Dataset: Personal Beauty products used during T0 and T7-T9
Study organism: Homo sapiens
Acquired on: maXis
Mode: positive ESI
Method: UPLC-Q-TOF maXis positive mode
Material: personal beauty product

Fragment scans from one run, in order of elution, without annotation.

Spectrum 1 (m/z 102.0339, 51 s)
79.0158 → 54
88.0243 → 100
97.0274 → 59

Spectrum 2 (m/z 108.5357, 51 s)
87.0068 → 94
90.9446 → 59
96.0050 → 77
96.0303 → 17
107.0174 → 100

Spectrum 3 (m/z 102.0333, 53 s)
79.0175 → 100
88.0222 → 80
97.0264 → 50
100.0302 → 39

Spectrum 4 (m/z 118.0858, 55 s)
117.0975 → 16
117.4721 → 13
118.0863 → 100
118.1172 → 23
118.3637 → 6

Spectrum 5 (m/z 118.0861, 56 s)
107.5158 → 13
118.0864 → 100

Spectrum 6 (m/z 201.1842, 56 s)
103.0770 → 95
114.9113 → 72
128.9532 → 88
158.9641 → 100
159.9658 → 64
160.9529 → 57
176.9700 → 55
180.8577 → 53
184.9578 → 55
185.1525 → 74
189.0192 → 63
201.1852 → 76

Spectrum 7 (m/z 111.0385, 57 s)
87.0050 → 73
88.0185 → 75
90.0086 → 69
96.0108 → 15
97.0273 → 100
99.0093 → 78
100.0298 → 63

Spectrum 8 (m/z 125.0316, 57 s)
81.0092 → 32
84.0450 → 52
92.0132 → 12
106.9393 → 48
125.0301 → 100

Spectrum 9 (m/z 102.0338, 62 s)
79.0167 → 45
85.0266 → 44
88.0204 → 100
88.0410 → 18
90.0199 → 38
97.0293 → 63

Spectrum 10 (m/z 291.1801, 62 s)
107.0710 → 37
115.1053 → 28
133.0484 → 27
134.9400 → 39
145.9835 → 24
157.0844 → 100
157.1147 → 45
158.0846 → 43
161.0614 → 33
183.1373 → 49
185.9812 → 26
195.0800 → 30
244.9555 → 28
273.1936 → 31

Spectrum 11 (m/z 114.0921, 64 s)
97.0285 → 32
104.1374 → 32
114.0895 → 100

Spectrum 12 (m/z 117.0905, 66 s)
82.0144 → 100

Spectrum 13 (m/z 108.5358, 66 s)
77.9977 → 35
88.9105 → 12
89.5057 → 38
90.5243 → 37
97.5124 → 33
98.5100 → 100
98.6073 → 17
98.7357 → 8
99.3827 → 10
105.0624 → 24

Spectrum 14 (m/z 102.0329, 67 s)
78.9928 → 55
79.0162 → 100
79.1024 → 18
84.0796 → 43
88.0219 → 74
90.0010 → 10
91.0204 → 39
97.0323 → 44

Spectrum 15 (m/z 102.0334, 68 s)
79.0148 → 75
84.9605 → 72
87.9140 → 71
88.0175 → 94
88.0912 → 76
97.0264 → 100
100.0735 → 46

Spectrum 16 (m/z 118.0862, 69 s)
113.9966 → 15
118.0847 → 100

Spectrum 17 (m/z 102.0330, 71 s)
79.0200 → 100
87.9216 → 61
88.0207 → 84
88.0577 → 18
97.0275 → 83

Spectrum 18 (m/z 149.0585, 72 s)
114.0413 → 99
117.0458 → 91
122.1284 → 94
128.0517 → 100
132.0019 → 81
149.0621 → 75

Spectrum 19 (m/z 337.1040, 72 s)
98.0395 → 28
101.0584 → 35
157.0896 → 23
181.1571 → 20
205.1186 → 33
219.0571 → 22
229.0069 → 24
235.0603 → 31
237.0793 → 30
275.1519 → 39
295.1193 → 31
314.1421 → 23
314.2089 → 35
337.1002 → 100

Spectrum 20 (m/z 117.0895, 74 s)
98.9530 → 100
99.0389 → 66
99.9522 → 98
107.0276 → 70
114.0412 → 43

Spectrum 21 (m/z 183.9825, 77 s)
82.0143 → 20
97.9664 → 76
112.9526 → 17
113.9669 → 31
125.9586 → 22
131.9726 → 23
141.9552 → 21
141.9782 → 26
142.9796 → 32
153.0494 → 18
155.0728 → 22
159.9678 → 100
172.0510 → 21
178.0080 → 25

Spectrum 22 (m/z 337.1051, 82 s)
117.0845 → 14
169.0059 → 67
219.0541 → 36
255.1846 → 57
267.8862 → 47
273.1144 → 26
291.1268 → 50
295.9053 → 40
303.1546 → 29
318.1539 → 38
319.0197 → 41
320.2850 → 42
332.1589 → 26
337.1089 → 100

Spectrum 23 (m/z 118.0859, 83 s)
118.0849 → 100
118.5714 → 6

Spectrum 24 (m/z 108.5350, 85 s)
90.9426 → 32
97.5146 → 32
98.5105 → 100
98.8245 → 9

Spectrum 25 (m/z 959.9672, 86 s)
401.7921 → 34
450.1055 → 12
555.0480 → 32
602.7553 → 18
712.1320 → 16
726.8763 → 12
754.1954 → 23
763.9832 → 24
807.0154 → 24
883.7396 → 29
918.2411 → 17
957.9886 → 25
958.0742 → 12
959.9744 → 100

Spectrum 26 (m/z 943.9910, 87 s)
235.0998 → 14
325.2638 → 16
434.9337 → 15
456.8621 → 19
525.5867 → 20
642.3633 → 21
650.8865 → 24
652.0992 → 14
744.9426 → 19
831.1271 → 24
842.4504 → 15
923.0003 → 17
940.9951 → 12
943.9858 → 100

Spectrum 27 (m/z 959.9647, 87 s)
258.9329 → 36
297.1411 → 52
319.1155 → 24
334.2091 → 28
396.9848 → 20
483.1414 → 25
500.1647 → 33
597.0534 → 19
729.0004 → 20
734.2971 → 22
799.0607 → 31
858.0146 → 47
941.0438 → 30
959.9604 → 100

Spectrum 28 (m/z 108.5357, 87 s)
97.0323 → 50
98.5106 → 100
98.9135 → 13

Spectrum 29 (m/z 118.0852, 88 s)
99.0083 → 24
99.0420 → 29
99.9480 → 30
118.0832 → 100

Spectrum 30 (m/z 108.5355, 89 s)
86.5067 → 24
87.0067 → 25
89.5037 → 26
89.6825 → 15
97.5126 → 22
98.5132 → 100

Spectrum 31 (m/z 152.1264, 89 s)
80.0333 → 6
93.0726 → 63
97.9882 → 56
121.0256 → 53
133.9233 → 19
135.1015 → 41
135.1200 → 63
140.9779 → 31
152.1284 → 100

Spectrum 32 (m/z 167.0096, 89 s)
93.0726 → 89
105.9628 → 93
114.9729 → 87
126.9445 → 74
127.0184 → 59
131.0678 → 100
138.0848 → 77
139.0349 → 92
139.9764 → 85
149.0545 → 69
151.1052 → 71

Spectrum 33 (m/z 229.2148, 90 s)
141.9639 → 32
151.0404 → 88
159.1192 → 37
162.0060 → 53
163.9399 → 27
164.9418 → 60
182.9836 → 38
186.9228 → 9
191.0578 → 31
193.1325 → 33
195.1380 → 19
198.0228 → 31
204.9675 → 100
212.2055 → 32

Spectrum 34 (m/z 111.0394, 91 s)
87.0020 → 73
88.0260 → 49
91.0279 → 76
97.0283 → 100
98.8541 → 7
99.0138 → 74
105.9301 → 5

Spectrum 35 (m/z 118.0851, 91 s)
91.3583 → 10
93.8202 → 13
114.0326 → 39
116.2340 → 16
118.0870 → 100

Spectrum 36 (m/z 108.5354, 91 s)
87.0019 → 44
97.5126 → 57
98.5126 → 100

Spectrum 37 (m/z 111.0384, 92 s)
88.0222 → 72
95.0858 → 100
96.0692 → 78
99.0106 → 96

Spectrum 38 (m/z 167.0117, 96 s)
125.9899 → 88
130.9674 → 55
148.0189 → 100
151.0100 → 63
154.9688 → 72
155.9976 → 80

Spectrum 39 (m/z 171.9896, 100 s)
77.0873 → 61
137.0520 → 35
148.0153 → 100

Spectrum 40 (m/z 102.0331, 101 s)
79.0176 → 79
82.1026 → 20
85.0303 → 62
88.0227 → 91
89.0248 → 83
97.0265 → 100
100.0318 → 93

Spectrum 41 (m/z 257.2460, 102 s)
127.1060 → 71
217.9581 → 72
239.1531 → 100
241.1803 → 46

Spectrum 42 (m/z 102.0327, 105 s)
79.0158 → 32
88.0206 → 100
97.0257 → 36

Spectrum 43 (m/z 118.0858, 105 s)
113.5789 → 15
118.0861 → 100

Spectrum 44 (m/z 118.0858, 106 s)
79.8485 → 9
118.0855 → 100

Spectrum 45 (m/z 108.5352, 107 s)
89.5038 → 49
91.0849 → 11
97.5146 → 50
98.4691 → 41
98.5087 → 100
98.6684 → 28
98.9392 → 34

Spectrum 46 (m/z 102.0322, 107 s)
75.0414 → 23
79.0173 → 26
84.9588 → 17
88.0208 → 100
97.0284 → 54
99.9821 → 6

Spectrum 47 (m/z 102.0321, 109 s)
79.0173 → 53
88.0231 → 100
91.0717 → 14
97.0280 → 63
100.0775 → 17

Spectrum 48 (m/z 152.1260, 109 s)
106.9907 → 95
109.0964 → 74
111.0172 → 100
117.0953 → 76
134.9862 → 78

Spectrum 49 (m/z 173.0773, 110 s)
89.0548 → 34
99.0421 → 24
132.9589 → 23
140.9497 → 23
173.0780 → 100

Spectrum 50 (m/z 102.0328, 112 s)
77.0122 → 4
79.0171 → 100
88.0229 → 91
97.0287 → 38

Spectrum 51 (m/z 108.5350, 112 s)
87.0048 → 26
89.5074 → 25
97.5145 → 21
98.5103 → 100
98.6921 → 7

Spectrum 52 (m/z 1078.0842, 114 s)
151.0761 → 12
157.0815 → 100
158.0861 → 17
159.0668 → 15
269.0785 → 15
307.0786 → 12
341.2309 → 14
442.8302 → 13
561.1158 → 10
576.1671 → 10
673.7814 → 13
694.6489 → 12
774.9131 → 10
875.3325 → 11

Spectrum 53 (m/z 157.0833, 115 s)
90.9749 → 39
106.9886 → 12
157.0809 → 100

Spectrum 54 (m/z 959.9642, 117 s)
723.2308 → 18
734.9382 → 31
774.9129 → 28
843.1948 → 3
884.9042 → 22
900.2574 → 14
913.9328 → 18
921.5513 → 13
951.8323 → 20
956.4441 → 14
958.0125 → 11
959.9669 → 100

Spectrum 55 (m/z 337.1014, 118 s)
241.8413 → 27
251.1736 → 30
330.2341 → 25
332.1443 → 23
335.1874 → 23
337.1038 → 100

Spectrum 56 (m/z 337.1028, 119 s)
87.0402 → 24
95.0839 → 23
176.9725 → 18
184.1636 → 31
197.0337 → 17
203.0510 → 16
253.0897 → 22
254.0933 → 16
271.1008 → 22
289.1222 → 23
312.9344 → 21
314.1494 → 23
335.1511 → 29
337.1062 → 100

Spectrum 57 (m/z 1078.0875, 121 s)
157.0832 → 100
158.0901 → 37
456.0170 → 15
540.9057 → 13
553.7889 → 18
786.6730 → 14
819.8067 → 11
834.2997 → 10
857.9333 → 10
875.3088 → 10
891.2673 → 14
923.0428 → 12
949.1297 → 12
973.9911 → 12

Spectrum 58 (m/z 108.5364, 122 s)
86.9975 → 58
90.9484 → 68
96.0128 → 62
98.0120 → 100
104.1129 → 35

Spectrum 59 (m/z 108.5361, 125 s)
82.1458 → 2
87.0038 → 38
90.9507 → 20
97.4027 → 20
97.6953 → 7
98.0375 → 16
98.5109 → 100
99.6940 → 19

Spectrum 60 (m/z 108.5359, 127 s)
87.0040 → 37
88.5079 → 23
97.5118 → 20
98.0100 → 16
98.5126 → 100
98.5323 → 20
98.6626 → 9
98.8997 → 7
99.4064 → 5
105.5193 → 12
